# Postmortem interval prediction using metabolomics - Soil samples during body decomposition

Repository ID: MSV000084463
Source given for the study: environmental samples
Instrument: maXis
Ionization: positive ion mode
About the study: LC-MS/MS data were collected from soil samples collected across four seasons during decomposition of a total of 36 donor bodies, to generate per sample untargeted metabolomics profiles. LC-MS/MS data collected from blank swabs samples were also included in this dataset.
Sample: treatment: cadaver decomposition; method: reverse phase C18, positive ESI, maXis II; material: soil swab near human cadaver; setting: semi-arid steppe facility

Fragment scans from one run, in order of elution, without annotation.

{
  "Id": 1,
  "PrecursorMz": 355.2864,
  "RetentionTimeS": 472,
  "peaks": [[97.104, 6760], [100.065, 5776], [101.062, 6902], [111.112, 6902], [117.069, 5495], [156.984, 5918], [167.148, 8309], [170.107, 7044], [187.110, 6057], [228.207, 6199], [285.271, 5211], [331.270, 7609], [331.288, 8309], [331.313, 10000]]
}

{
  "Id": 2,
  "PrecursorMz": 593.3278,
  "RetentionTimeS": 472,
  "peaks": [[251.178, 1168], [277.233, 1392], [293.217, 2319], [298.249, 1255], [421.330, 1168], [537.282, 1185], [577.467, 1203], [589.798, 1220], [590.384, 1478], [590.434, 1409], [591.313, 2817], [591.374, 2166], [591.432, 3540], [593.336, 10000]]
}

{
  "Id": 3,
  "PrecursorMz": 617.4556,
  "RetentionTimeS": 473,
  "peaks": [[87.049, 3447], [179.116, 3222], [189.106, 3617], [279.198, 3165], [301.109, 3222], [303.178, 3901], [307.154, 3222], [331.944, 3560], [337.104, 4238], [369.178, 3787], [445.382, 3617], [603.376, 3165], [615.409, 10000], [615.482, 5312]]
}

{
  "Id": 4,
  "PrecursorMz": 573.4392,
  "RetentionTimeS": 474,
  "peaks": [[177.165, 1001], [187.073, 613], [203.184, 582], [233.118, 582], [236.897, 582], [261.113, 797], [269.090, 664], [283.069, 613], [337.027, 746], [337.101, 1696], [365.138, 2390], [555.333, 654], [571.417, 664], [573.432, 10000]]
}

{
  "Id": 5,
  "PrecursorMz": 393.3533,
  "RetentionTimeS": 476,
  "peaks": [[99.115, 1229], [139.147, 1075], [159.120, 1881], [186.139, 1670], [199.145, 1555], [205.104, 1056], [213.160, 1209], [217.193, 1113], [227.180, 1689], [253.139, 1305], [255.206, 1267], [287.276, 1305], [391.282, 1439], [393.354, 10000]]
}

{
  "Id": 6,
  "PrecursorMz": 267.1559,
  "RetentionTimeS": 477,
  "peaks": [[180.058, 2455], [250.142, 939], [267.153, 10000]]
}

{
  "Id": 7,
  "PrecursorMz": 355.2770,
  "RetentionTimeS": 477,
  "peaks": [[109.086, 2608], [122.106, 3261], [125.066, 4927], [161.130, 3549], [243.052, 3695], [279.235, 5798], [297.267, 1884], [319.286, 2246], [331.286, 10000], [331.315, 3695], [332.263, 4493], [335.332, 2754], [337.776, 1594], [353.079, 2028]]
}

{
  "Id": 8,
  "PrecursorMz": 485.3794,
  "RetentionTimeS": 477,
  "peaks": [[95.094, 737], [153.022, 520], [175.086, 693], [192.058, 598], [202.152, 676], [225.156, 503], [227.106, 1118], [243.063, 485], [248.118, 546], [282.153, 468], [298.179, 494], [409.370, 546], [483.343, 892], [485.383, 10000]]
}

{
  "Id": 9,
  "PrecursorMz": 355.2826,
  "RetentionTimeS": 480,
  "peaks": [[107.088, 2406], [121.070, 2556], [179.146, 1616], [222.049, 1766], [229.200, 1842], [256.218, 1992], [313.296, 3533], [317.330, 1730], [332.299, 2744], [337.252, 1766], [339.265, 2256], [353.252, 2520], [353.301, 2856], [355.282, 10000]]
}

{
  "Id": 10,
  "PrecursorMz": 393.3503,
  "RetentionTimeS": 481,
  "peaks": [[91.058, 1421], [107.077, 1455], [107.087, 1370], [109.106, 2637], [111.045, 1661], [125.137, 2449], [137.136, 1404], [157.099, 3477], [159.102, 1730], [173.125, 2466], [273.259, 1523], [275.274, 1593], [391.281, 1506], [393.354, 10000]]
}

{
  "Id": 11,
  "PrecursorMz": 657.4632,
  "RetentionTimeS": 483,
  "peaks": [[157.092, 2527], [171.100, 2156], [213.100, 5420], [227.128, 3430], [383.205, 5298], [384.188, 2177], [401.138, 2465], [401.212, 10000], [469.319, 2874], [469.361, 2649], [483.375, 2874], [639.431, 4167], [640.475, 2382], [641.445, 2527]]
}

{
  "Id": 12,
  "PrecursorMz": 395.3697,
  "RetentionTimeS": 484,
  "peaks": [[109.099, 2756], [145.104, 2415], [195.131, 2467], [199.141, 2257], [201.163, 1942], [241.185, 3281], [241.202, 3596], [247.245, 2678], [257.237, 1890], [282.216, 1864], [311.221, 1942], [393.291, 2021], [393.348, 3542], [395.370, 10000]]
}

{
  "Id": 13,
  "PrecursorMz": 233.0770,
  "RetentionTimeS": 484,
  "peaks": [[109.085, 1603], [233.078, 10000]]
}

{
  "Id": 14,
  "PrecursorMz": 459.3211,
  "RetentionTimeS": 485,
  "peaks": [[107.085, 273], [137.136, 319], [173.092, 311], [183.129, 285], [193.128, 292], [243.197, 277], [301.214, 417], [411.373, 429], [421.268, 345], [439.354, 948], [440.359, 630], [441.333, 402], [457.365, 1688], [459.320, 10000]]
}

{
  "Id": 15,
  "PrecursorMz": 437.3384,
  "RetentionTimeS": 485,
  "peaks": [[143.059, 404], [159.118, 431], [167.172, 390], [173.111, 397], [211.143, 383], [251.136, 459], [265.159, 431], [268.188, 431], [269.230, 383], [299.214, 575], [300.228, 452], [435.326, 527], [435.398, 568], [437.340, 10000]]
}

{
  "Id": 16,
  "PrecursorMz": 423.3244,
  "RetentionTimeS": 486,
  "peaks": [[131.087, 4552], [149.077, 4178], [162.979, 5073], [163.109, 3806], [180.991, 7090], [191.169, 3879], [198.999, 5149], [273.222, 3955], [311.227, 5372], [323.282, 3806], [367.162, 4625], [381.310, 3955], [407.332, 4701], [421.340, 10000]]
}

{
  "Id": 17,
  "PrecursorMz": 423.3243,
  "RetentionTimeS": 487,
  "peaks": [[93.070, 3088], [95.065, 2664], [97.068, 2394], [110.110, 3899], [177.158, 3320], [180.992, 2781], [203.180, 4092], [217.202, 2549], [219.211, 3552], [271.230, 2471], [293.092, 2781], [352.882, 2471], [407.344, 3320], [421.344, 10000]]
}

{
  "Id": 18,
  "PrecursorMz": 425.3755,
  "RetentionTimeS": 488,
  "peaks": [[95.088, 2556], [149.123, 1542], [189.167, 1953], [191.171, 1381], [205.187, 4375], [217.195, 3730], [218.199, 2056], [231.206, 1777], [245.223, 2321], [271.245, 1703], [407.347, 2937], [423.245, 2188], [423.340, 4038], [425.372, 10000]]
}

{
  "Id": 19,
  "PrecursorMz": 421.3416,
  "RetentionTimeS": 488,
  "peaks": [[122.071, 1148], [123.099, 1265], [124.119, 1168], [173.145, 1323], [177.085, 1070], [181.955, 1304], [191.181, 1304], [229.176, 1809], [269.209, 1109], [283.240, 1323], [311.125, 1615], [349.150, 1595], [419.275, 1926], [421.343, 10000]]
}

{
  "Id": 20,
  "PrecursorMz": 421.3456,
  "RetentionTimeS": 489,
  "peaks": [[165.106, 2686], [172.116, 2725], [177.160, 2201], [179.168, 4292], [205.129, 3098], [205.163, 3582], [230.187, 2313], [237.079, 2388], [245.231, 3433], [269.217, 3059], [281.222, 3320], [355.325, 2500], [406.341, 2164], [421.349, 10000]]
}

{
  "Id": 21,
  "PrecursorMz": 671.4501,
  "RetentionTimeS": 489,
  "peaks": [[171.097, 1387], [189.106, 2406], [227.125, 10000], [228.134, 1147], [245.141, 1147], [397.221, 8081], [398.219, 2129], [415.172, 1926], [415.229, 7266], [416.232, 1964], [483.377, 4978], [484.375, 2698], [653.454, 3552], [654.461, 1417]]
}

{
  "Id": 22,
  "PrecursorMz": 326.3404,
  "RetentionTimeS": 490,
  "peaks": [[89.054, 377], [115.082, 349], [187.151, 233], [249.266, 356], [251.144, 342], [256.019, 294], [256.220, 281], [256.267, 835], [265.231, 287], [267.268, 794], [285.273, 1157], [322.035, 287], [324.146, 260], [326.338, 10000]]
}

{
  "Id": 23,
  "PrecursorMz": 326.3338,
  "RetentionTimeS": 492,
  "peaks": [[129.085, 771], [241.040, 447], [241.159, 581], [256.233, 369], [256.264, 804], [265.196, 749], [267.268, 615], [285.096, 693], [285.234, 447], [285.273, 503], [290.103, 715], [326.339, 10000]]
}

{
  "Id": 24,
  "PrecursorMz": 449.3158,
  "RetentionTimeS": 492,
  "peaks": [[89.062, 5072], [117.063, 4045], [161.097, 3824], [177.108, 3309], [213.145, 3383], [215.140, 3676], [303.303, 3676], [346.332, 4190], [415.329, 4852], [429.369, 4852], [432.396, 3676], [434.213, 3603], [447.281, 10000], [447.338, 5883]]
}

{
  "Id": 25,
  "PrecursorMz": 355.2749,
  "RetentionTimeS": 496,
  "peaks": [[97.100, 4462], [173.139, 2539], [185.139, 3002], [235.167, 3002], [314.325, 2539], [331.246, 3386], [331.293, 5462], [332.266, 846], [332.674, 2001], [336.316, 4694], [353.135, 2923], [353.365, 10000]]
}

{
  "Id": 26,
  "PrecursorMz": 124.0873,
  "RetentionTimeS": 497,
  "peaks": [[123.089, 829], [124.066, 2542], [124.087, 10000]]
}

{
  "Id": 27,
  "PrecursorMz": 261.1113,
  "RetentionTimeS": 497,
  "peaks": [[261.052, 1155], [261.107, 10000], [261.143, 1976]]
}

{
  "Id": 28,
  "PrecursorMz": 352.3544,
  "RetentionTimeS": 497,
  "peaks": [[114.100, 1639], [139.110, 1229], [143.106, 1776], [212.199, 2323], [234.181, 1257], [311.237, 1748], [311.292, 1339], [350.170, 1120], [350.336, 710], [352.353, 10000]]
}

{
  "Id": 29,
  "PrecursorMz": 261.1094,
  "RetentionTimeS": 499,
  "peaks": [[260.232, 922], [260.994, 1175], [261.040, 1451], [261.076, 2189], [261.110, 10000]]
}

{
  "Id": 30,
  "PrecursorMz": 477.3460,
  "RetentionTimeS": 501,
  "peaks": [[95.084, 867], [109.098, 698], [136.125, 1095], [177.123, 590], [195.050, 565], [279.191, 638], [279.234, 554], [337.114, 578], [380.229, 554], [438.368, 554], [448.850, 782], [475.323, 1672], [475.379, 987], [477.347, 10000]]
}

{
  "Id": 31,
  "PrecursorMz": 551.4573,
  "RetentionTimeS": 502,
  "peaks": [[135.112, 2534], [173.112, 2578], [177.106, 1659], [189.093, 2332], [189.117, 2625], [195.132, 2556], [239.139, 1726], [275.270, 1682], [277.220, 2332], [295.183, 2310], [295.228, 10000], [296.226, 2063], [549.368, 2332], [549.402, 2332]]
}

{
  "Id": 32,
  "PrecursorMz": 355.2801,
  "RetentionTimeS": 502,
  "peaks": [[97.096, 1687], [155.157, 1223], [161.122, 1100], [183.102, 978], [209.115, 880], [239.234, 367], [262.098, 1223], [312.325, 2274], [314.313, 1882], [334.414, 734], [338.344, 636], [353.180, 1321], [353.253, 685], [355.284, 10000]]
}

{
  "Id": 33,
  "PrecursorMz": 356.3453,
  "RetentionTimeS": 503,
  "peaks": [[93.073, 7497], [97.084, 6375], [107.100, 7497], [109.096, 7377], [135.119, 10000], [177.170, 7749], [207.179, 6873], [237.166, 5750], [240.233, 6752], [313.198, 4124], [322.325, 6501], [337.259, 4751], [338.320, 7875], [338.338, 7497]]
}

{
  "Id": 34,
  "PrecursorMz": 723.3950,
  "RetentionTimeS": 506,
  "peaks": [[337.112, 1632], [465.188, 734], [492.225, 909], [499.149, 767], [550.252, 778], [555.207, 2683], [556.228, 1030], [611.232, 1282], [613.295, 822], [667.341, 1315], [721.351, 931], [721.420, 1621], [721.474, 2487], [723.394, 10000]]
}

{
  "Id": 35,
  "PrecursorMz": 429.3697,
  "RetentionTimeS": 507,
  "peaks": [[141.045, 975], [143.073, 1099], [151.106, 1006], [161.098, 1641], [213.161, 1037], [217.169, 851], [271.199, 883], [295.196, 851], [331.309, 867], [409.352, 1022], [427.253, 1997], [427.362, 10000], [427.409, 1130], [429.365, 6455]]
}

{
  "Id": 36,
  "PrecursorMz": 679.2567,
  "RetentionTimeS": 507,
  "peaks": [[117.071, 627], [199.176, 591], [281.099, 554], [337.101, 5239], [337.171, 572], [338.115, 895], [365.064, 1236], [365.137, 10000], [366.106, 1504], [366.136, 3081], [524.311, 563], [676.487, 554], [677.450, 1448], [677.489, 1162]]
}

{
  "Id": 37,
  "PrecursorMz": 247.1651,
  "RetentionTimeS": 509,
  "peaks": [[124.087, 10000], [165.109, 2795], [247.162, 5562]]
}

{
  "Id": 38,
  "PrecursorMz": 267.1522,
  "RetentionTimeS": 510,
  "peaks": [[111.070, 5097], [167.070, 10000], [205.198, 6982], [213.125, 6040], [231.097, 6797], [249.854, 8491], [265.153, 7739]]
}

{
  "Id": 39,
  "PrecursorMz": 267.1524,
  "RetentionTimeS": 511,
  "peaks": [[119.076, 317], [157.104, 1815], [187.150, 1066], [205.198, 922], [251.209, 1614], [265.132, 1210], [267.154, 10000]]
}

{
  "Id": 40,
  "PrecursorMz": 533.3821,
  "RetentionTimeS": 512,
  "peaks": [[110.843, 3526], [113.048, 3988], [113.105, 3351], [133.080, 2891], [139.038, 2946], [143.110, 3237], [157.124, 3467], [180.146, 3005], [190.086, 3526], [191.139, 3005], [263.096, 3121], [463.348, 3179], [530.488, 3351], [531.384, 10000]]
}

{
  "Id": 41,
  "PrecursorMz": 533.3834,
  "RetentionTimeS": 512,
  "peaks": [[109.091, 336], [152.118, 379], [200.102, 379], [223.108, 305], [249.110, 367], [269.225, 403], [317.236, 305], [496.349, 336], [517.392, 330], [519.400, 293], [531.332, 605], [531.380, 928], [531.453, 525], [533.382, 10000]]
}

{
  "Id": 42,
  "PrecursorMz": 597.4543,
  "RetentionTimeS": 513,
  "peaks": [[161.136, 896], [243.065, 960], [279.176, 820], [297.240, 1293], [321.256, 1178], [339.218, 871], [383.290, 973], [391.243, 883], [411.336, 845], [423.279, 871], [423.361, 10000], [424.358, 3599], [467.364, 1460], [594.475, 986]]
}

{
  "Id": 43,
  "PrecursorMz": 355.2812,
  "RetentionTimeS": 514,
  "peaks": [[139.141, 842], [285.273, 803], [353.090, 763], [355.286, 10000]]
}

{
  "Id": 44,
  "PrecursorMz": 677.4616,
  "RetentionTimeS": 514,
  "peaks": [[163.079, 1659], [175.114, 970], [213.116, 958], [265.272, 1110], [337.105, 5107], [338.119, 1718], [365.133, 10000], [366.142, 1613], [560.385, 818], [642.421, 841], [675.361, 876], [675.448, 829], [675.481, 1449], [677.464, 4871]]
}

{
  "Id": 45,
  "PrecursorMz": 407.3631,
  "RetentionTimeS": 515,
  "peaks": [[95.083, 5233], [109.100, 9061], [135.113, 7812], [149.133, 10000], [163.149, 5314], [187.137, 5078], [197.118, 4922], [203.179, 7110], [217.198, 9061], [229.185, 4608], [259.241, 5155], [281.226, 4531], [297.247, 5233], [351.314, 5078]]
}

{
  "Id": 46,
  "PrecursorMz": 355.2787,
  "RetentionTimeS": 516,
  "peaks": [[97.099, 939], [222.063, 1130], [237.229, 1130], [319.341, 594], [336.325, 479], [338.343, 824], [355.282, 10000]]
}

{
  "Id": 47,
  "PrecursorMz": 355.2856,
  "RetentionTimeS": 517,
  "peaks": [[139.152, 9037], [155.183, 8265], [185.104, 5000], [222.054, 5577], [269.181, 7112], [279.234, 10000]]
}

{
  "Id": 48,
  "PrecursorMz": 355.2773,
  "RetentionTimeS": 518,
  "peaks": [[83.975, 2466], [163.128, 7126], [175.142, 5752], [222.063, 6990], [285.296, 4659], [290.284, 5071], [337.103, 5480], [353.327, 10000]]
}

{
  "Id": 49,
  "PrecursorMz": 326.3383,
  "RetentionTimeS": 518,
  "peaks": [[99.047, 773], [163.090, 1642], [209.016, 1000], [324.173, 434], [326.339, 10000]]
}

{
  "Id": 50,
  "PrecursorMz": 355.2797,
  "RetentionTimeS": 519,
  "peaks": [[111.116, 1843], [112.121, 1787], [156.089, 1118], [195.123, 1396], [225.169, 2179], [240.255, 1340], [263.242, 1368], [295.316, 1564], [339.249, 726], [353.256, 2542], [355.279, 10000]]
}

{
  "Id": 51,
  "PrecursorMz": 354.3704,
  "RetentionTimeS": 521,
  "peaks": [[102.077, 508], [102.094, 693], [161.086, 508], [211.137, 439], [238.153, 450], [251.166, 520], [283.237, 774], [284.227, 485], [284.280, 1051], [285.293, 589], [335.311, 462], [338.240, 404], [352.219, 358], [354.368, 10000]]
}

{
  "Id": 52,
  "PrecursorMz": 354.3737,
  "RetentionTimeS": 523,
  "peaks": [[113.126, 5738], [153.085, 4433], [171.111, 3825], [171.138, 5650], [174.127, 3390], [185.138, 4174], [213.166, 4521], [263.240, 10000], [269.226, 3651], [279.219, 4956], [284.269, 2261], [285.291, 3651], [335.292, 2696], [352.260, 3913]]
}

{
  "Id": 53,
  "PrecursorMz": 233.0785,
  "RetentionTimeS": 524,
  "peaks": [[191.093, 506], [231.561, 385], [233.076, 10000]]
}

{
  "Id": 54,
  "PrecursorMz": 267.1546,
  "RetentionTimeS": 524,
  "peaks": [[107.086, 6505], [147.112, 10000], [153.165, 8884], [208.142, 8568]]
}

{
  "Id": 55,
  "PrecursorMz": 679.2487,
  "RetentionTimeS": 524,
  "peaks": [[337.102, 8696], [338.086, 1143], [365.135, 10000], [366.144, 4451], [383.117, 932], [383.270, 967], [439.204, 1267], [495.268, 1786], [551.311, 686], [552.328, 871], [663.436, 1688], [664.474, 994], [677.464, 765], [677.503, 1082]]
}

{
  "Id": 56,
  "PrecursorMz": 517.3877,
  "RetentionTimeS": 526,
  "peaks": [[107.873, 761], [121.095, 577], [123.094, 704], [189.095, 577], [203.225, 992], [233.080, 1580], [233.108, 7891], [234.115, 934], [235.132, 2515], [236.136, 646], [240.183, 577], [415.317, 750], [482.366, 761], [517.383, 10000]]
}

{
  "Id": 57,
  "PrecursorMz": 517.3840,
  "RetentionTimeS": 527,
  "peaks": [[200.204, 1008], [209.136, 968], [211.140, 1008], [229.142, 1250], [233.114, 10000], [234.118, 1250], [235.123, 3547], [261.147, 867], [351.204, 988], [358.313, 867], [408.344, 1049], [441.327, 948], [514.448, 1089], [517.380, 8730]]
}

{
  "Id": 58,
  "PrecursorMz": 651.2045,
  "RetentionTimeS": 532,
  "peaks": [[337.050, 920], [337.101, 10000], [338.107, 2152], [647.465, 458], [649.444, 721], [649.505, 1070]]
}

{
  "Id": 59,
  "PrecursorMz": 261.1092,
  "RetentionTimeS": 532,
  "peaks": [[193.120, 155], [222.071, 425], [243.880, 734], [245.234, 425], [261.108, 10000]]
}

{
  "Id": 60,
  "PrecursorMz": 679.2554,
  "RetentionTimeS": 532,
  "peaks": [[125.063, 471], [337.018, 462], [337.107, 4707], [338.106, 880], [365.136, 10000], [366.084, 422], [366.140, 2301], [367.141, 440], [439.186, 543], [677.482, 821]]
}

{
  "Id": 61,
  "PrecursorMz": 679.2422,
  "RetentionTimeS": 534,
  "peaks": [[327.053, 428], [337.042, 626], [337.100, 3469], [338.104, 1237], [365.136, 10000], [366.142, 2979], [665.498, 428], [676.469, 485], [676.510, 433], [677.347, 423], [677.486, 777]]
}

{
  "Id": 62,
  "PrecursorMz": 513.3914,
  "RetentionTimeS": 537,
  "peaks": [[124.092, 2059], [137.102, 1727], [188.143, 1993], [189.164, 10000], [191.182, 4353], [203.174, 8071], [212.141, 1727], [255.099, 1860], [261.110, 1893], [273.226, 1893], [366.278, 1727], [454.384, 2856], [511.374, 4651], [511.439, 2659]]
}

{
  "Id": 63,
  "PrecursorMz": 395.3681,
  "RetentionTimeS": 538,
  "peaks": [[111.113, 707], [131.086, 881], [147.125, 931], [151.152, 1005], [157.079, 670], [173.135, 707], [175.147, 682], [203.171, 707], [215.163, 1290], [255.203, 720], [309.261, 745], [334.307, 670], [376.401, 682], [395.368, 10000]]
}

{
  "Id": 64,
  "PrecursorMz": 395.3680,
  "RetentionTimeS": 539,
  "peaks": [[123.116, 853], [125.137, 1337], [133.108, 1166], [145.103, 1422], [161.131, 1053], [163.152, 1024], [269.177, 882], [297.252, 911], [337.107, 1749], [360.267, 1024], [377.327, 1223], [393.297, 1124], [393.347, 1038], [395.365, 10000]]
}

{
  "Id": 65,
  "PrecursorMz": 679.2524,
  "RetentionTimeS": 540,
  "peaks": [[337.105, 5498], [338.103, 817], [365.136, 10000], [366.080, 428], [366.140, 2100], [676.464, 445], [677.500, 1542]]
}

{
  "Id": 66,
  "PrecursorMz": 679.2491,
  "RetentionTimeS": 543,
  "peaks": [[199.167, 459], [337.010, 532], [337.104, 5962], [338.104, 1105], [365.132, 10000], [366.111, 900], [366.145, 2705], [367.149, 532], [676.502, 545], [677.458, 836], [677.495, 1464]]
}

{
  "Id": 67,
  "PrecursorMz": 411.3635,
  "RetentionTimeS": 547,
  "peaks": [[95.086, 629], [107.081, 677], [109.086, 844], [157.101, 784], [161.099, 879], [213.138, 653], [259.234, 927], [263.267, 665], [299.220, 807], [409.315, 701], [409.345, 1366], [409.376, 820], [409.403, 831], [411.361, 10000]]
}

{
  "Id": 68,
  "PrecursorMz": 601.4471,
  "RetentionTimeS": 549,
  "peaks": [[317.173, 4321], [318.174, 893], [319.187, 758], [410.315, 527], [411.291, 732], [411.358, 10000], [412.280, 488], [412.362, 2499], [413.373, 655], [599.430, 970], [601.440, 4045]]
}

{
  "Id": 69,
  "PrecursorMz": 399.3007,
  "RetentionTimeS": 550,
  "peaks": [[97.107, 986], [122.069, 986], [161.089, 1835], [259.248, 1105], [277.014, 1223], [301.282, 828], [325.187, 908], [381.293, 809], [383.366, 1794], [397.272, 986], [397.313, 1953], [397.342, 1243], [397.381, 1006], [399.296, 10000]]
}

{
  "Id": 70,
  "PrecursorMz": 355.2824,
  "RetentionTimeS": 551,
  "peaks": [[119.085, 970], [222.053, 1081], [225.076, 715], [255.142, 524], [270.231, 254], [283.226, 334], [285.010, 509], [341.886, 572], [353.109, 191], [353.253, 413], [355.280, 10000]]
}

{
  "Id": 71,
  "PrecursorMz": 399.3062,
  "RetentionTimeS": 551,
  "peaks": [[94.071, 474], [109.099, 677], [110.105, 1467], [171.111, 1061], [185.088, 1422], [187.116, 767], [289.166, 1467], [362.367, 1038], [383.352, 948], [390.332, 722], [397.275, 1332], [397.352, 2505], [399.306, 10000]]
}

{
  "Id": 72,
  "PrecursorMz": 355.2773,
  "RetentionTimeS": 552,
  "peaks": [[100.079, 871], [163.039, 1038], [203.180, 1120], [309.901, 1079], [353.267, 789], [355.278, 10000]]
}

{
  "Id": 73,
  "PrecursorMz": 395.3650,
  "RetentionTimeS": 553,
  "peaks": [[81.065, 505], [81.073, 512], [105.065, 729], [131.086, 693], [145.103, 707], [159.107, 851], [187.126, 592], [187.151, 577], [193.196, 555], [213.161, 1205], [242.194, 519], [256.205, 642], [354.294, 498], [395.362, 10000]]
}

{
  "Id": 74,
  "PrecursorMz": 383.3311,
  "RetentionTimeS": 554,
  "peaks": [[110.101, 944], [159.115, 1362], [195.100, 1069], [203.141, 1257], [211.149, 1111], [213.131, 881], [215.176, 1510], [255.156, 818], [257.716, 922], [265.266, 1027], [381.111, 1257], [381.162, 881], [381.386, 776], [383.333, 10000]]
}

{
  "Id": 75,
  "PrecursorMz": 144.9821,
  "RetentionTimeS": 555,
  "peaks": [[121.941, 318], [121.968, 3940], [131.961, 1420], [144.981, 10000]]
}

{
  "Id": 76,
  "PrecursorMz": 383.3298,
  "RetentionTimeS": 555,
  "peaks": [[97.104, 1034], [109.088, 452], [135.119, 953], [159.073, 775], [185.135, 1244], [191.132, 517], [213.154, 1034], [268.150, 582], [294.724, 404], [307.343, 727], [349.317, 759], [366.386, 824], [381.120, 1534], [383.330, 10000]]
}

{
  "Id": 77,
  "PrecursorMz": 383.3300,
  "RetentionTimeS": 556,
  "peaks": [[123.115, 1346], [149.100, 545], [155.015, 847], [161.099, 771], [201.150, 620], [211.145, 666], [214.148, 590], [240.180, 681], [265.112, 832], [281.222, 499], [353.313, 1044], [365.318, 999], [381.129, 529], [383.329, 10000]]
}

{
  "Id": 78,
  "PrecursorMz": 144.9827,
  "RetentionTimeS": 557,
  "peaks": [[84.069, 1212], [103.959, 1232], [121.970, 4971], [122.917, 424], [144.981, 10000]]
}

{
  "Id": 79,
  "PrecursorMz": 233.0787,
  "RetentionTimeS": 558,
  "peaks": [[145.123, 479], [173.985, 525], [177.160, 331], [231.140, 319], [233.078, 10000]]
}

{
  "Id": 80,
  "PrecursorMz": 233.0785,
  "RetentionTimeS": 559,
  "peaks": [[232.124, 373], [233.028, 733], [233.079, 10000], [233.110, 1067], [233.221, 387]]
}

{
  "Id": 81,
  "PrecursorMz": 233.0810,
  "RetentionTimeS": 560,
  "peaks": [[175.100, 1586], [190.897, 821], [233.079, 10000]]
}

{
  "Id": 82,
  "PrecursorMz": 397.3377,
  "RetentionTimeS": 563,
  "peaks": [[81.065, 2574], [91.052, 2832], [115.059, 2317], [127.150, 2060], [131.084, 3825], [133.094, 2317], [145.102, 2134], [151.142, 5111], [159.114, 3053], [173.128, 2500], [191.172, 2721], [261.254, 2868], [395.298, 2426], [395.362, 10000]]
}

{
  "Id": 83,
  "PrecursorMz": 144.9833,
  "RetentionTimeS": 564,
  "peaks": [[121.944, 684], [121.969, 7007], [123.967, 1367], [132.947, 854], [144.985, 10000]]
}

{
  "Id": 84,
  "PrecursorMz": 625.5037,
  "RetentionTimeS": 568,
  "peaks": [[228.208, 446], [247.134, 246], [295.191, 232], [317.175, 328], [339.248, 249], [379.250, 271], [387.235, 292], [445.298, 249], [622.492, 253], [622.561, 396], [623.385, 303], [623.489, 549], [623.521, 428], [625.499, 10000]]
}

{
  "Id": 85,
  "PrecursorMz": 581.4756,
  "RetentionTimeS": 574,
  "peaks": [[111.116, 630], [163.148, 329], [281.241, 739], [297.238, 414], [299.258, 983], [366.138, 406], [395.364, 348], [411.343, 685], [411.368, 681], [412.365, 329], [563.481, 348], [579.423, 313], [579.466, 290], [581.473, 10000]]
}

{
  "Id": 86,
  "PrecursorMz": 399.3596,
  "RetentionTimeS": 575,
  "peaks": [[97.067, 1187], [97.100, 689], [109.062, 689], [137.136, 545], [139.144, 679], [159.115, 651], [175.111, 574], [177.137, 689], [203.171, 565], [299.160, 565], [381.340, 1110], [397.250, 718], [397.376, 1005], [399.363, 10000]]
}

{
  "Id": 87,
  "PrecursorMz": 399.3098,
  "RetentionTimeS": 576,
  "peaks": [[111.118, 1342], [148.108, 985], [163.123, 1216], [165.160, 1132], [177.127, 1572], [217.149, 901], [218.186, 1069], [229.193, 901], [230.172, 922], [245.212, 944], [271.218, 1488], [311.290, 901], [381.352, 1132], [399.306, 10000]]
}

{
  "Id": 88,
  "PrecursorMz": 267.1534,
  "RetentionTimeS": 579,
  "peaks": [[248.162, 1985], [249.126, 1298], [249.165, 2137], [265.141, 2671], [267.155, 10000]]
}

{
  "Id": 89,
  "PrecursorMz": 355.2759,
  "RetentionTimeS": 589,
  "peaks": [[260.051, 567], [353.101, 435], [353.191, 397], [353.224, 964], [355.275, 10000]]
}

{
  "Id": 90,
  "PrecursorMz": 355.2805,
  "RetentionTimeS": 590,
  "peaks": [[217.080, 589], [355.279, 10000]]
}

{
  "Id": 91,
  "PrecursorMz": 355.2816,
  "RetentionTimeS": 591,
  "peaks": [[222.061, 10000], [352.195, 1690], [353.277, 8451]]
}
